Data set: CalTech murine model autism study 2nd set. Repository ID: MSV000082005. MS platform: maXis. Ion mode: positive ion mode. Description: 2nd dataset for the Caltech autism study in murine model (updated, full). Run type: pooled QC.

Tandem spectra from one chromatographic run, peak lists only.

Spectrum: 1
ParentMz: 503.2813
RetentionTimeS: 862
Mz: [75.101, 78.975, 80.946, 80.956, 82.945, 138.905, 173.018, 184.891, 188.923, 216.924, 226.953, 249.824, 252.856, 273.079, 301.895, 321.152, 332.934, 366.965, 368.926, 392.895, 402.802, 416.392, 416.792, 457.281, 483.985, 501.323, 501.405, 503.280]
RelativeIntensity: [4, 4, 5, 4, 5, 4, 4, 8, 4, 11, 4, 4, 4, 5, 4, 5, 5, 5, 5, 4, 6, 4, 5, 16, 4, 9, 5, 100]

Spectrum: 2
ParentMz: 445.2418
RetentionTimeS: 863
Mz: [80.948, 82.947, 87.043, 90.977, 135.009, 158.965, 184.863, 190.895, 206.895, 216.918, 218.919, 224.997, 238.951, 242.915, 267.243, 321.157, 326.960, 331.033, 335.295, 357.177, 397.285, 399.231, 400.304, 407.211, 443.264, 443.305, 443.425, 445.241]
RelativeIntensity: [7, 4, 5, 10, 5, 5, 4, 4, 7, 17, 5, 5, 4, 4, 4, 4, 4, 5, 4, 4, 4, 9, 5, 4, 6, 6, 5, 100]

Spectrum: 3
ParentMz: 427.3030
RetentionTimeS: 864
Mz: [80.949, 82.945, 90.976, 134.999, 162.996, 165.013, 172.872, 176.066, 184.890, 190.965, 216.920, 220.853, 222.948, 226.955, 233.077, 256.825, 261.061, 291.158, 292.954, 297.994, 303.900, 372.963, 383.279, 416.154, 425.216, 425.286, 425.330, 427.304]
RelativeIntensity: [9, 4, 6, 4, 3, 3, 6, 5, 4, 5, 4, 4, 6, 14, 5, 4, 5, 4, 7, 6, 5, 4, 4, 5, 6, 12, 4, 100]

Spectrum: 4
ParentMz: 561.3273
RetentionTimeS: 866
Mz: [80.949, 98.915, 135.000, 140.905, 158.964, 218.914, 226.954, 232.894, 254.823, 261.134, 266.858, 276.808, 282.280, 283.282, 310.310, 317.843, 354.916, 364.998, 378.973, 389.756, 391.932, 468.265, 490.989, 505.002, 522.961, 559.380, 559.517, 561.329]
RelativeIntensity: [7, 6, 11, 7, 5, 10, 9, 5, 6, 5, 5, 8, 20, 6, 32, 6, 6, 8, 5, 7, 6, 5, 5, 6, 5, 98, 97, 100]

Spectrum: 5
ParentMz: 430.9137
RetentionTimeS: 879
Mz: [80.947, 90.975, 124.989, 130.979, 140.984, 151.017, 155.085, 158.967, 163.016, 169.017, 173.018, 181.009, 184.072, 209.054, 213.023, 217.018, 218.998, 226.951, 229.013, 236.930, 257.085, 277.086, 324.662, 345.195, 382.171, 385.159, 420.258, 429.289]
RelativeIntensity: [21, 60, 17, 16, 27, 15, 16, 38, 41, 39, 24, 16, 55, 19, 20, 20, 22, 100, 16, 19, 18, 15, 15, 22, 18, 20, 28, 17]

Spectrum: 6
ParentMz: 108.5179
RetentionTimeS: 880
Mz: [95.861, 97.011, 98.013, 100.011, 103.068, 104.849, 106.014]
RelativeIntensity: [16, 100, 57, 14, 15, 11, 22]

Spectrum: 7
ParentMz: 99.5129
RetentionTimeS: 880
Mz: [74.937, 75.096, 76.931, 79.996, 85.950, 88.006, 89.004, 91.009, 97.010, 97.098, 98.008]
RelativeIntensity: [4, 6, 3, 5, 5, 47, 8, 4, 100, 2, 7]

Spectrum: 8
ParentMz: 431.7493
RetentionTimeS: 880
Mz: [86.095, 125.000, 131.088, 142.979, 154.998, 163.017, 168.993, 174.990, 181.022, 184.074, 189.003, 191.004, 211.029, 215.019, 219.013, 227.016, 233.045, 237.042, 239.038, 283.081, 382.169, 383.170, 385.153, 386.163, 387.172, 419.256, 420.260, 431.752]
RelativeIntensity: [56, 33, 15, 15, 18, 33, 19, 20, 18, 100, 36, 17, 17, 23, 19, 16, 21, 23, 16, 19, 25, 38, 35, 15, 17, 32, 20, 21]

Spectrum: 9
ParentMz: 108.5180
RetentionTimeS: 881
Mz: [77.999, 87.005, 88.006, 95.982, 96.010, 97.011, 98.013, 99.018, 106.015, 107.004]
RelativeIntensity: [21, 77, 13, 10, 37, 27, 100, 7, 25, 9]

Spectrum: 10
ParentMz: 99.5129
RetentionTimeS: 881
Mz: [74.938, 79.002, 79.998, 83.998, 87.004, 88.005, 89.001, 90.006, 96.007, 97.010, 98.009]
RelativeIntensity: [3, 5, 3, 2, 18, 36, 12, 2, 11, 100, 18]

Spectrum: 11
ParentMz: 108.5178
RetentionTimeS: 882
Mz: [77.999, 87.004, 88.006, 89.124, 89.950, 90.944, 92.883, 92.994, 95.029, 96.009, 96.107, 97.012, 97.950, 98.014, 99.014, 99.951, 105.013, 106.014]
RelativeIntensity: [6, 79, 7, 5, 3, 4, 6, 5, 7, 65, 4, 15, 4, 100, 14, 4, 11, 6]

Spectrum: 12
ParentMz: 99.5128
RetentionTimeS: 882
Mz: [74.937, 78.999, 87.005, 88.005, 88.026, 90.948, 92.948, 94.941, 96.010, 97.010, 97.033, 98.008]
RelativeIntensity: [3, 3, 16, 27, 11, 5, 4, 3, 32, 100, 3, 28]

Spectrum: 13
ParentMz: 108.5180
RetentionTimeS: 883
Mz: [78.001, 85.083, 85.983, 86.006, 87.004, 88.004, 90.882, 90.944, 95.011, 95.037, 96.010, 96.065, 97.011, 98.014, 100.012, 100.102, 101.894, 105.014, 106.013]
RelativeIntensity: [10, 4, 4, 10, 100, 3, 2, 3, 12, 4, 52, 2, 13, 33, 4, 4, 3, 9, 6]

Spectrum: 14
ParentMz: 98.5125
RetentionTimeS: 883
Mz: [87.004, 88.005, 90.948, 95.013, 96.008, 97.011]
RelativeIntensity: [100, 25, 27, 10, 73, 68]

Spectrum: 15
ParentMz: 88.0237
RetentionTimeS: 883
Mz: [86.495]
RelativeIntensity: [100]

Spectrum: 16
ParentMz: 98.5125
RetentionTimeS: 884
Mz: [77.998, 87.005, 88.006, 90.945, 95.009, 96.010, 97.010]
RelativeIntensity: [4, 73, 16, 10, 6, 100, 33]

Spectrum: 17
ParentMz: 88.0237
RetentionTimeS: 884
Mz: [77.998, 86.009, 86.057]
RelativeIntensity: [63, 100, 44]

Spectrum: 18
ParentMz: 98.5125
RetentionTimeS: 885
Mz: [77.995, 86.003, 87.005, 88.003, 90.929, 95.010, 96.010, 96.072, 97.012]
RelativeIntensity: [3, 5, 66, 5, 3, 3, 100, 3, 5]

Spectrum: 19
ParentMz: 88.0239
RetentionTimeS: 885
Mz: [83.002, 86.008]
RelativeIntensity: [36, 100]

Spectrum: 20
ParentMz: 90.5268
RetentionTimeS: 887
Mz: [77.998, 79.018, 86.021, 86.975, 87.005, 88.009, 88.025]
RelativeIntensity: [4, 9, 5, 7, 100, 8, 54]

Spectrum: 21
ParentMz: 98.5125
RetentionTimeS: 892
Mz: [82.977, 82.998, 86.006, 87.004, 90.948, 96.010, 97.010]
RelativeIntensity: [2, 4, 7, 100, 8, 88, 7]

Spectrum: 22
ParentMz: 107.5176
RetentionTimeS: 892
Mz: [77.003, 86.009, 92.956, 93.021, 95.015, 96.009]
RelativeIntensity: [29, 100, 25, 29, 38, 28]

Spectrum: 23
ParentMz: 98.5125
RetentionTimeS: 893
Mz: [77.999, 87.005, 88.953, 90.947, 95.011, 96.010, 96.939, 97.009]
RelativeIntensity: [7, 80, 3, 9, 4, 100, 2, 6]

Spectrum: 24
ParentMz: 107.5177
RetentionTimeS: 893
Mz: [86.008, 87.004, 89.963, 93.016, 95.012, 96.010, 96.111, 98.016, 101.995, 104.016, 106.001]
RelativeIntensity: [94, 75, 15, 23, 47, 100, 27, 31, 23, 31, 27]

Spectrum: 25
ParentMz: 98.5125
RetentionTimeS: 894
Mz: [77.999, 87.005, 88.002, 90.950, 95.012, 96.010, 97.012]
RelativeIntensity: [5, 100, 2, 6, 9, 90, 2]

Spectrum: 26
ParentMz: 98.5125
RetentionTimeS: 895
Mz: [78.000, 86.005, 87.004, 88.009, 90.948, 92.963, 95.009, 96.010]
RelativeIntensity: [3, 3, 83, 2, 8, 2, 2, 100]

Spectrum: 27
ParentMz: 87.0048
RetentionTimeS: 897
Mz: [77.888, 78.001, 84.960, 87.005]
RelativeIntensity: [3, 7, 3, 100]

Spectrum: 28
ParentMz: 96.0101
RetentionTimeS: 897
Mz: [85.993, 86.008, 86.071, 86.981, 87.004, 88.008, 90.949, 96.010]
RelativeIntensity: [3, 12, 3, 5, 100, 3, 13, 84]

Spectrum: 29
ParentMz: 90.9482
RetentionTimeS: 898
Mz: [83.000, 87.006, 88.008, 90.947]
RelativeIntensity: [10, 100, 19, 5]

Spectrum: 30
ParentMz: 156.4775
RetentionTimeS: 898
Mz: [78.998, 84.960, 89.939, 90.949, 96.960, 97.972, 106.964, 107.951, 108.959, 112.974, 113.963, 113.982, 114.972, 118.938, 119.950, 124.968, 125.004, 126.956, 128.950, 131.975, 134.091, 134.948, 135.947, 137.975, 144.952, 146.961, 148.975, 153.956]
RelativeIntensity: [14, 12, 21, 79, 13, 12, 14, 19, 10, 11, 26, 9, 100, 12, 9, 10, 12, 36, 76, 49, 17, 11, 77, 13, 9, 82, 10, 65]

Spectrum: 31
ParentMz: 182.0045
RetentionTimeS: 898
Mz: [88.930, 95.972, 97.969, 98.971, 101.958, 111.968, 113.964, 114.963, 115.980, 118.943, 127.966, 128.944, 129.980, 131.974, 134.959, 135.985, 136.955, 141.959, 149.963, 157.948, 157.975, 158.974, 159.969, 160.975, 161.950, 161.971, 177.981, 179.986]
RelativeIntensity: [3, 3, 68, 4, 3, 11, 100, 5, 20, 12, 2, 4, 8, 62, 3, 3, 8, 36, 3, 3, 9, 8, 72, 3, 6, 3, 11, 3]

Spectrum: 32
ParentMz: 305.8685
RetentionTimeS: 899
Mz: [100.938, 111.872, 127.863, 163.878, 179.882, 180.887, 190.870, 197.895, 208.883, 214.896, 217.864, 226.894, 235.865, 240.884, 241.889, 245.865, 252.878, 253.883, 254.889, 276.874, 276.900, 277.893, 280.867, 281.870, 282.887, 283.879, 298.847, 298.879]
RelativeIntensity: [8, 20, 10, 11, 8, 14, 14, 14, 18, 9, 8, 29, 9, 9, 10, 9, 24, 100, 36, 8, 21, 13, 27, 14, 19, 7, 10, 26]

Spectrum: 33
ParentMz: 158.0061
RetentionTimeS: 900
Mz: [79.926, 89.939, 90.947, 96.964, 97.969, 112.960, 113.963, 114.971, 115.963, 117.933, 118.944, 124.969, 125.000, 125.958, 125.979, 128.950, 129.954, 130.965, 131.973, 132.974, 133.987, 135.920, 135.945, 136.932, 141.959, 146.962, 151.962, 153.955]
RelativeIntensity: [8, 21, 44, 8, 75, 7, 71, 78, 7, 19, 16, 12, 15, 30, 10, 56, 7, 12, 52, 8, 7, 12, 94, 8, 16, 50, 16, 100]

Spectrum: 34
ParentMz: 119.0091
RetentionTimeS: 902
Mz: [83.931, 90.950, 92.936, 92.955, 94.948, 98.958, 103.958, 107.953, 108.967, 116.973]
RelativeIntensity: [47, 74, 30, 40, 26, 37, 40, 32, 65, 100]
